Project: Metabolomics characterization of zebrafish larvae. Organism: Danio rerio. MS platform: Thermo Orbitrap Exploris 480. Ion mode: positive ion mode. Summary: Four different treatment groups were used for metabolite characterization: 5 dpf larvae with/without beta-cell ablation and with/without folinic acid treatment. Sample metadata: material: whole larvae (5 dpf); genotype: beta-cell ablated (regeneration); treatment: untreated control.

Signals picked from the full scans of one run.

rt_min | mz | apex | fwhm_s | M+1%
2.92 | 311.197 | 8.9e4 | 4 | -
2.92 | 346.311 | 8.7e4 | 3 | -
2.93 | 232.118 | 2.0e5 | 12 | -
2.93 | 401.262 | 2.0e5 | 5 | 42
2.93 | 465.286 | 1.9e5 | 5 | 65
2.93 | 379.249 | 1.6e5 | 5 | -
2.93 | 467.301 | 1.3e5 | 5 | -
2.93 | 330.228 | 1.2e5 | 3 | -
2.93 | 277.158 | 1.2e5 | 3 | -
2.93 | 740.464 | 9.5e4 | 5 | -
2.93 | 394.233 | 9.0e4 | 3 | -
2.94 | 399.246 | 4.1e5 | 6 | 34
2.94 | 608.386 | 3.9e5 | 8 | 30
2.94 | 432.134 | 3.3e5 | 4 | 20
2.94 | 652.412 | 3.0e5 | 7 | 30
2.94 | 443.273 | 3.0e5 | 6 | 42
2.94 | 245.186 | 2.6e5 | 4 | -
2.94 | 197.092 | 2.2e5 | 13 | -
2.94 | 226.129 | 1.9e5 | 17 | -
2.94 | 696.438 | 1.9e5 | 6 | 35
2.94 | 780.459 | 1.8e5 | 5 | 31
2.94 | 423.275 | 1.6e5 | 5 | 48
2.94 | 445.288 | 1.5e5 | 5 | -
2.94 | 489.315 | 1.2e5 | 3 | -
2.94 | 284.295 | 1.1e5 | 6 | -
2.94 | 382.259 | 1.0e5 | 4 | -
2.94 | 511.328 | 9.5e4 | 4 | -
2.95 | 746.534 | 4.5e5 | 22 | -
2.95 | 421.259 | 3.7e5 | 7 | 42
2.95 | 736.432 | 2.7e5 | 8 | 35
2.95 | 317.305 | 2.4e5 | 16 | 23
2.95 | 377.234 | 2.1e5 | 8 | 43
2.95 | 330.337 | 1.9e5 | 5 | 26
2.95 | 850.560 | 1.7e5 | 22 | 47
2.95 | 788.544 | 1.6e5 | 22 | -
2.95 | 334.332 | 1.3e5 | 14 | -
2.95 | 824.486 | 9.8e4 | 5 | -
2.95 | 350.121 | 8.7e4 | 15 | -
2.95 | 578.523 | 7.8e4 | 16 | -
2.96 | 564.359 | 5.2e5 | 8 | 23
2.96 | 393.286 | 2.9e5 | 3 | -
2.96 | 165.051 | 2.6e5 | 9 | -
2.96 | 191.091 | 2.6e5 | 17 | -
2.96 | 376.259 | 2.1e5 | 4 | -
2.96 | 184.133 | 1.3e5 | 16 | -
2.96 | 202.144 | 1.2e5 | 17 | -
2.96 | 89.107 | 1.1e5 | 21 | -
2.96 | 140.002 | 1.1e5 | 10 | -
2.96 | 238.094 | 9.3e4 | 16 | -
2.96 | 880.512 | 9.1e4 | 5 | -
2.96 | 242.065 | 8.9e4 | 14 | -
2.98 | 648.380 | 4.3e5 | 11 | 28
2.98 | 692.407 | 3.9e5 | 8 | 37
2.98 | 302.086 | 1.9e5 | 18 | -
2.98 | 371.290 | 7.8e4 | 4 | -
2.99 | 854.576 | 1.7e5 | 23 | -
2.99 | 334.059 | 1.2e5 | 21 | -
2.99 | 247.166 | 1.1e5 | 8 | -
3.00 | 604.355 | 3.9e5 | 16 | 34
3.00 | 383.331 | 1.0e5 | 11 | -
3.00 | 344.242 | 7.8e4 | 6 | -
3.02 | 263.142 | 2.3e5 | 5 | -
3.02 | 321.156 | 9.4e4 | 5 | -
3.03 | 816.538 | 1.8e5 | 20 | -
3.03 | 790.520 | 1.5e5 | 15 | 50
3.03 | 72.081 | 1.2e5 | 36 | -
3.03 | 552.294 | 1.0e5 | 10 | -
3.03 | 855.579 | 8.1e4 | 16 | 38
3.04 | 560.328 | 3.7e5 | 17 | 27
3.04 | 132.102 | 1.3e5 | 39 | -
3.06 | 302.207 | 1.0e5 | 13 | -
3.06 | 231.084 | 9.3e4 | 17 | -
3.06 | 393.210 | 9.2e4 | 19 | -
3.06 | 242.092 | 8.2e4 | 5 | -
3.07 | 433.284 | 2.5e5 | 42 | 18
3.07 | 371.228 | 2.1e5 | 33 | 17
3.07 | 603.535 | 1.7e5 | 29 | 45
3.07 | 817.542 | 8.3e4 | 14 | -
3.08 | 274.274 | 3.2e5 | 8 | 17
3.08 | 880.591 | 2.2e5 | 17 | 52
3.08 | 678.471 | 2.0e5 | 25 | -
3.08 | 97.040 | 1.9e5 | 23 | -
3.08 | 116.071 | 1.0e5 | 39 | -
3.08 | 296.215 | 8.4e4 | 6 | -
3.09 | 704.487 | 1.4e5 | 16 | 39
3.09 | 748.476 | 1.3e5 | 15 | 49
3.09 | 469.400 | 9.3e4 | 25 | -
3.09 | 517.305 | 8.0e4 | 19 | -
3.09 | 172.097 | 7.8e4 | 21 | -
3.10 | 472.275 | 1.9e5 | 41 | -
3.10 | 215.139 | 1.8e5 | 8 | -
3.10 | 387.112 | 1.2e5 | 11 | -
3.11 | 629.196 | 4.8e5 | 16 | -
3.11 | 436.400 | 3.6e5 | 14 | 27
3.11 | 419.373 | 1.6e5 | 15 | 23
3.11 | 524.452 | 1.1e5 | 15 | -
3.12 | 327.201 | 4.9e5 | 38 | -
3.12 | 305.157 | 2.0e5 | 26 | -
3.12 | 371.101 | 2.0e5 | 16 | -
3.12 | 480.426 | 1.7e5 | 14 | 30
3.12 | 870.564 | 1.3e5 | 17 | -
3.12 | 372.275 | 1.2e5 | 12 | -
3.12 | 328.233 | 1.1e5 | 21 | -
3.12 | 355.070 | 9.5e4 | 12 | -
3.12 | 223.064 | 8.4e4 | 14 | -
3.12 | 620.429 | 8.3e4 | 14 | -
3.16 | 630.194 | 4.1e5 | 15 | 35
3.16 | 732.482 | 1.8e5 | 16 | 38
3.16 | 346.234 | 1.8e5 | 10 | -
3.18 | 871.568 | 9.7e4 | 14 | -
3.19 | 284.207 | 4.6e5 | 23 | -
3.19 | 270.191 | 1.9e5 | 23 | -
3.19 | 397.329 | 1.7e5 | 16 | -
3.19 | 428.249 | 1.0e5 | 40 | -
3.19 | 207.088 | 9.2e4 | 35 | -
3.20 | 217.155 | 8.9e4 | 22 | -
3.20 | 679.474 | 8.3e4 | 22 | -
3.20 | 241.154 | 8.1e4 | 27 | -
3.22 | 190.064 | 4.5e5 | 27 | -
3.22 | 420.405 | 1.7e5 | 15 | -
3.24 | 840.569 | 1.5e5 | 46 | -
3.24 | 546.488 | 8.9e4 | 32 | -
3.26 | 226.165 | 3.2e5 | 23 | -
3.28 | 261.131 | 5.4e5 | 31 | -
3.28 | 443.385 | 2.2e5 | 23 | -
3.30 | 864.575 | 4.2e5 | 26 | -
3.30 | 872.580 | 1.6e5 | 18 | 54
3.31 | 454.389 | 1.9e5 | 14 | 36
3.31 | 89.071 | 9.4e4 | 25 | -
3.31 | 195.113 | 9.3e4 | 21 | -
3.31 | 156.077 | 7.8e4 | 25 | -
3.32 | 85.076 | 2.6e5 | 3 | -
3.32 | 177.112 | 2.1e5 | 26 | -
3.35 | 414.358 | 1.4e5 | 23 | -
3.35 | 272.233 | 9.3e4 | 26 | -
3.36 | 240.152 | 5.7e5 | 31 | -
3.36 | 899.599 | 2.7e5 | 14 | -
3.36 | 471.416 | 1.6e5 | 11 | -
3.36 | 129.066 | 1.4e5 | 22 | -
3.36 | 233.079 | 1.2e5 | 19 | -
3.36 | 277.105 | 8.4e4 | 24 | -
3.38 | 101.071 | 2.3e5 | 3 | -
3.38 | 794.596 | 1.3e5 | 20 | -
3.38 | 349.183 | 1.2e5 | 27 | -
3.38 | 830.557 | 1.1e5 | 15 | -
3.38 | 99.055 | 8.5e4 | 6 | -
3.39 | 257.179 | 3.0e5 | 28 | 15
3.39 | 865.579 | 2.5e5 | 24 | -
3.39 | 762.492 | 9.6e4 | 12 | 46
3.40 | 898.596 | 4.9e5 | 14 | -
3.40 | 301.205 | 2.7e5 | 35 | -
3.40 | 606.554 | 8.0e4 | 18 | -
3.41 | 538.468 | 8.1e4 | 18 | 42
3.42 | 85.076 | 7.7e5 | 3 | -
3.42 | 778.569 | 9.8e4 | 29 | -
3.43 | 776.507 | 2.4e5 | 11 | 43
3.43 | 605.551 | 1.6e5 | 17 | -
3.43 | 203.139 | 1.5e5 | 18 | -
3.43 | 182.139 | 1.3e5 | 13 | -
3.43 | 458.807 | 1.1e5 | 13 | 70
3.43 | 195.134 | 9.5e4 | 22 | -
3.43 | 706.506 | 8.7e4 | 38 | -
3.44 | 118.086 | 6.3e5 | 56 | -
3.44 | 108.056 | 5.8e5 | 44 | 7
3.44 | 216.087 | 5.0e5 | 20 | 11
3.44 | 89.060 | 4.2e5 | 10 | -
3.44 | 433.389 | 3.3e5 | 18 | 32
3.44 | 196.154 | 2.4e5 | 14 | -
3.44 | 664.456 | 1.7e5 | 14 | 47
3.44 | 249.157 | 1.6e5 | 14 | -
3.44 | 856.547 | 1.5e5 | 12 | 68
3.44 | 800.522 | 1.2e5 | 13 | -
3.44 | 882.608 | 1.2e5 | 20 | 45
3.44 | 866.579 | 1.1e5 | 22 | -
3.45 | 450.416 | 7.8e5 | 17 | 27
3.45 | 816.648 | 1.5e5 | 48 | 64
3.45 | 279.144 | 8.6e4 | 27 | -
3.45 | 130.086 | 8.1e4 | 23 | -
3.47 | 638.337 | 2.5e5 | 16 | 50
3.47 | 133.086 | 2.1e5 | 22 | -
3.47 | 494.442 | 1.7e5 | 16 | -
3.47 | 318.181 | 1.6e5 | 23 | -
3.47 | 346.332 | 1.3e5 | 38 | -
3.47 | 746.497 | 1.0e5 | 11 | -
3.47 | 143.081 | 8.9e4 | 21 | -
3.48 | 85.076 | 6.2e5 | 3 | -
3.48 | 621.311 | 1.9e5 | 16 | 46
3.48 | 666.369 | 9.2e4 | 16 | -
3.50 | 89.060 | 4.1e5 | 5 | -
3.51 | 148.039 | 2.8e5 | 38 | -
3.51 | 152.100 | 2.8e5 | 19 | -
3.51 | 464.386 | 1.9e5 | 10 | 30
3.51 | 297.081 | 1.5e5 | 44 | -
3.51 | 313.075 | 1.3e5 | 40 | -
3.51 | 596.371 | 1.1e5 | 14 | -
3.52 | 598.387 | 1.3e5 | 12 | -
3.52 | 185.038 | 1.1e5 | 20 | -
3.53 | 85.076 | 1.4e5 | 6 | -
3.55 | 480.345 | 6.4e5 | 11 | 25
3.55 | 456.405 | 5.3e5 | 14 | 30
